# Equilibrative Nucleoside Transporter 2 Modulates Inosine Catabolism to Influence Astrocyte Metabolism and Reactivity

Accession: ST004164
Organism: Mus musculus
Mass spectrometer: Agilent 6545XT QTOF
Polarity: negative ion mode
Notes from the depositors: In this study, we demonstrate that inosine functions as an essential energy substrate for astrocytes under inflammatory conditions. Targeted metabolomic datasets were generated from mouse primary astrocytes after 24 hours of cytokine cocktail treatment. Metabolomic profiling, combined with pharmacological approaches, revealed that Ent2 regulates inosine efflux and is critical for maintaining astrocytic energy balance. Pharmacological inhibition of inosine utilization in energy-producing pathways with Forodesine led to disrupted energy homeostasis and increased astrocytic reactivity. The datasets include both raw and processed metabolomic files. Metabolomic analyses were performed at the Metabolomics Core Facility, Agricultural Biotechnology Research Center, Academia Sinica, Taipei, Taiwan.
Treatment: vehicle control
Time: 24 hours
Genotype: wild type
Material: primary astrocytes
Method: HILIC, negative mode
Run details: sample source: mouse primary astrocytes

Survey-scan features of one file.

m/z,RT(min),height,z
97.1,1.58,4.4e2,-
339.0,1.59,5.1e2,-
143.1,1.70,3.8e2,-
134.0,1.71,1.4e3,-
59.0,1.74,7.8e2,-
141.0,1.76,1.1e3,-
83.1,1.78,1.1e3,-
201.0,1.79,4.2e2,-
121.0,1.81,9.9e2,-
217.0,1.81,4.6e2,-
77.0,1.81,4.2e2,-
119.0,1.83,8.1e2,-
103.0,1.86,4.2e2,-
198.0,1.87,4.8e3,-
129.1,1.87,1.6e3,-
87.0,1.88,7.0e2,-
66.0,1.89,6.8e2,-
92.9,1.90,2.1e3,-
94.9,1.90,9.8e2,-
198.0,1.91,8.2e3,1
134.9,1.91,3.0e3,-
258.9,1.91,2.4e3,-
136.9,1.91,8.6e2,-
146.0,1.91,7.0e2,-
181.0,1.91,5.9e2,-
257.9,1.91,5.9e2,-
234.0,1.91,5.6e2,-
97.0,1.93,1.1e3,-
199.0,2.07,7.7e2,-
99.9,2.10,6.9e2,-
258.9,2.11,3.2e3,1
257.9,2.11,7.6e2,-
100.9,2.11,6.6e4,-
83.0,2.11,1.5e4,-
85.0,2.11,4.9e3,-
134.9,2.11,2.1e3,1
136.9,2.11,9.3e2,-
128.9,2.11,4.6e2,-
162.8,2.11,4.2e2,-
103.0,2.11,3.6e2,-
98.9,2.12,2.7e5,-
92.9,2.12,1.9e3,-
94.9,2.12,1.1e3,-
160.8,2.16,5.3e2,-
67.0,2.16,6.9e2,-
157.0,2.19,4.2e2,-
164.1,2.21,5.0e2,-
257.9,2.26,4.9e2,-
89.0,2.27,1.0e3,-
130.1,2.36,1.1e3,-
260.1,2.37,2.7e3,-
159.1,2.37,8.7e2,-
217.0,2.40,4.0e2,-
218.1,2.41,7.3e2,-
59.0,2.41,5.5e2,-
141.0,2.45,7.9e2,-
72.0,2.49,8.7e2,-
199.0,2.49,6.5e2,-
134.1,2.49,6.5e2,-
214.0,2.50,6.7e4,1
197.0,2.50,1.9e3,-
117.0,2.50,1.2e3,-
72.0,2.50,6.5e2,-
451.0,2.50,6.2e2,-
140.0,2.50,4.6e2,-
127.0,2.50,4.4e2,-
153.0,2.51,3.9e2,-
89.0,2.51,4.0e2,-
236.0,2.52,5.8e2,-
151.0,2.54,9.6e2,-
328.0,2.56,1.7e3,-
219.0,2.57,7.5e2,-
148.0,2.57,5.2e2,-
334.1,2.57,4.8e2,-
128.0,2.60,8.3e3,-
237.1,2.60,9.8e2,-
173.0,2.61,4.4e2,-
165.0,2.65,9.0e2,-
73.0,2.66,3.9e2,-
77.0,2.67,1.1e3,-
121.0,2.68,3.1e3,-
249.0,2.69,1.1e3,-
82.0,2.70,4.5e2,-
271.0,2.71,2.0e3,-
146.0,2.71,1.1e3,-
77.0,2.75,2.2e3,-
190.0,2.82,4.8e2,-
352.1,2.87,1.0e3,-
141.0,2.87,6.8e2,-
180.1,2.92,4.0e2,-
116.1,2.94,5.6e2,-
271.0,3.03,1.9e3,-
124.0,3.04,5.6e4,1
80.0,3.04,1.8e4,-
128.0,3.04,3.0e3,-
249.0,3.04,1.1e3,-
82.0,3.04,7.4e2,-
217.0,3.12,2.0e3,-
173.0,3.12,4.0e2,-
249.0,3.13,1.8e3,-
201.0,3.13,1.1e3,-
181.1,3.15,5.6e2,-
175.0,3.18,3.9e2,-
116.9,3.20,4.6e2,-
173.0,3.20,9.2e2,-
154.9,3.21,5.0e2,-
95.0,3.22,7.7e2,-
66.0,3.24,6.9e2,-
119.0,3.26,4.2e3,-
114.1,3.26,6.6e2,-
448.8,3.26,5.8e2,-
392.9,3.27,2.6e3,-
294.9,3.27,1.4e3,-
159.0,3.27,7.0e2,-
394.9,3.27,6.0e2,-
546.8,3.27,4.2e2,-
141.0,3.28,2.7e3,-
490.9,3.28,1.8e3,-
115.0,3.28,1.4e3,-
492.9,3.28,5.8e2,-
644.8,3.28,4.8e2,-
742.8,3.28,4.6e2,-
590.8,3.29,1.3e3,-
410.9,3.29,9.8e2,-
408.9,3.30,4.9e3,-
588.8,3.30,3.6e3,1
310.9,3.30,2.7e3,-
508.9,3.30,1.3e3,-
690.8,3.30,4.8e2,-
686.8,3.30,5.4e3,-
506.9,3.30,4.0e3,1
840.7,3.30,4.1e2,-
688.8,3.31,2.5e3,-
312.9,3.31,5.7e2,-
952.7,3.31,3.8e2,-
785.8,3.32,6.5e2,-
786.8,3.33,2.2e3,-
884.8,3.33,1.8e3,1
687.8,3.33,5.8e2,-
788.8,3.33,4.7e2,-
882.8,3.34,2.9e3,1
982.7,3.34,2.3e3,1
1080.7,3.34,1.2e3,1
606.9,3.34,9.2e2,-
784.8,3.35,4.0e3,-
604.9,3.35,2.2e3,-
1176.7,3.35,7.2e2,1
980.7,3.37,3.0e3,1
1078.7,3.37,1.2e3,1
1178.7,3.37,8.3e2,-
1276.7,3.38,5.1e2,-
1082.7,3.38,4.0e2,-
159.0,3.40,1.7e4,-
159.0,3.42,1.7e4,-
1274.7,3.42,3.9e2,-
646.9,3.43,5.3e4,-
356.9,3.44,7.1e2,-
648.9,3.45,1.8e4,-
160.0,3.45,6.3e2,-
60.0,3.46,2.4e3,-
989.8,3.46,3.7e2,-
453.9,3.47,1.4e3,-
355.9,3.47,8.8e2,-
1010.8,3.47,3.6e2,-
744.8,3.48,3.5e4,1
255.0,3.48,2.6e4,-
1137.8,3.49,6.6e2,-
1139.8,3.52,4.1e2,-
1089.8,3.52,3.5e2,-
647.9,3.53,3.9e3,-
549.9,3.53,3.0e3,-
748.8,3.53,1.9e3,-
1042.8,3.53,5.8e2,-
1285.7,3.53,4.2e2,-
941.8,3.54,1.4e3,-
846.8,3.54,1.3e3,-
943.8,3.54,7.7e2,-
452.9,3.55,1.9e4,-
844.8,3.55,8.7e3,-
1039.8,3.56,1.0e3,-
1186.7,3.56,4.2e2,1
1040.8,3.57,2.1e3,1
944.8,3.57,9.4e2,-
61.0,3.57,6.5e2,-
1059.7,3.57,3.5e2,-
354.9,3.58,1.5e4,-
550.9,3.58,1.1e4,-
1284.7,3.58,4.0e2,-
352.9,3.59,1.1e5,-
548.9,3.59,4.7e4,-
842.8,3.59,1.7e4,-
256.0,3.59,1.2e3,-
1236.7,3.59,9.7e2,-
1234.7,3.59,6.4e2,1
1088.8,3.59,4.4e2,-
450.9,3.60,1.0e5,1
746.8,3.60,1.4e4,-
940.8,3.60,7.3e3,-
942.8,3.60,4.3e3,-
1038.8,3.60,2.8e3,-
